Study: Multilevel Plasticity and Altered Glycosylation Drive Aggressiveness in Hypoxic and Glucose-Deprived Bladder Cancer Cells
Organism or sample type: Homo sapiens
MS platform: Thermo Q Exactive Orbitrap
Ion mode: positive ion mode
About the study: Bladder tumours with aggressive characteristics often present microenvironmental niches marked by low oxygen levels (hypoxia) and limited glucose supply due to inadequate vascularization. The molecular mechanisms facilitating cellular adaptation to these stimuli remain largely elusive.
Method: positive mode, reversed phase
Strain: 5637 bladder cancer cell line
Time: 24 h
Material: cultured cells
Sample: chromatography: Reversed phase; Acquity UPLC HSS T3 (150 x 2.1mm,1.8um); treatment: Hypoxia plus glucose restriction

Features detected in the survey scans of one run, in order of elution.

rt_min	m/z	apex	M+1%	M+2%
14.77	213.023	4.7e4	-	-
14.77	836.608	4.6e4	-	-
14.77	147.984	4.6e4	-	-
14.77	705.582	4.6e4	-	-
14.77	174.189	4.5e4	-	-
14.77	178.159	4.4e4	-	-
14.77	137.133	3.9e4	-	-
14.79	136.037	1.6e5	-	-
14.79	719.576	4.8e4	-	-
14.79	317.115	4.7e4	-	-
14.79	121.966	4.5e4	-	-
14.79	211.169	4.4e4	-	-
14.79	283.175	4.2e4	-	-
14.82	137.107	4.6e4	-	-
14.82	595.530	4.5e4	-	-
14.82	549.428	4.1e4	-	-
14.86	447.347	5.4e4	-	-
14.86	137.060	4.2e4	-	-
14.88	678.505	2.7e5	-	-
14.88	139.081	1.4e5	-	-
14.88	621.544	6.8e4	-	-
14.88	150.043	6.2e4	-	-
14.88	910.234	5.5e4	-	-
14.88	130.164	5.5e4	-	-
14.88	114.096	4.5e4	-	-
14.91	121.051	3.1e5	-	-
14.91	136.006	2.5e5	-	-
14.91	509.473	5.2e4	-	-
14.91	78.504	4.1e4	-	-
14.93	90.092	5.1e4	-	-
14.93	111.117	4.6e4	-	-
14.95	344.227	4.1e4	-	-
14.97	174.090	7.0e4	-	-
14.97	605.531	6.2e4	-	-
14.97	578.586	5.8e4	-	-
14.97	86.097	5.3e4	-	-
14.97	150.043	5.2e4	-	-
14.97	229.199	4.4e4	-	-
15.00	136.039	2.3e5	-	-
15.00	622.558	1.1e5	-	-
15.00	534.532	4.9e4	-	-
15.00	130.164	4.9e4	-	-
15.00	168.138	4.5e4	-	-
15.00	178.032	4.5e4	-	-
15.00	127.062	4.0e4	-	-
15.02	136.004	1.6e5	-	-
15.02	664.456	4.5e4	-	-
15.02	174.066	4.4e4	-	-
15.02	114.059	4.2e4	-	-
15.02	261.131	3.9e4	-	-
15.04	85.085	5.6e4	-	-
15.06	862.622	1.3e5	49	-
15.06	214.016	3.8e4	-	-
15.06	117.091	3.7e4	-	-
15.08	240.180	5.3e4	-	-
15.11	206.100	5.1e4	-	-
15.11	530.472	4.3e4	-	-
15.13	637.535	6.6e4	-	-
15.13	161.132	5.5e4	-	-
15.13	178.159	4.8e4	-	-
15.13	759.220	4.3e4	-	-
15.15	169.122	4.6e4	-	-
15.17	199.169	5.1e4	-	-
15.17	101.080	5.0e4	-	-
15.17	153.091	4.8e4	-	-
15.17	137.133	4.6e4	-	-
15.17	153.127	4.4e4	-	-
15.17	317.115	4.3e4	-	-
15.20	136.037	2.3e5	-	-
15.20	136.041	7.5e4	-	-
15.20	614.539	4.9e4	-	-
15.20	190.122	4.2e4	-	-
15.22	534.458	7.3e4	-	-
15.22	308.279	4.5e4	-	-
15.22	114.059	4.1e4	-	-
15.22	121.966	4.0e4	-	-
15.24	633.543	5.4e4	-	-
15.24	495.475	4.5e4	-	-
15.24	616.513	4.2e4	-	-
15.24	587.562	3.9e4	-	-
15.26	136.037	1.6e5	-	-
15.26	149.988	5.4e4	-	-
15.26	150.031	4.7e4	-	-
15.26	174.066	4.5e4	-	-
15.26	562.558	4.5e4	-	-
15.26	137.060	4.2e4	-	-
15.26	130.154	4.1e4	-	-
15.26	245.136	3.9e4	-	-
15.29	123.081	5.4e4	-	-
15.29	86.061	5.0e4	-	-
15.29	91.055	5.0e4	-	-
15.29	519.513	4.8e4	-	-
15.29	130.164	4.1e4	-	-
15.31	136.033	9.6e4	-	-
15.31	538.162	5.2e4	-	-
15.33	590.542	9.9e4	-	-
15.35	578.542	1.0e5	-	-
15.35	189.110	5.5e4	-	-
15.35	617.531	4.4e4	-	-
15.38	136.017	3.7e5	-	-
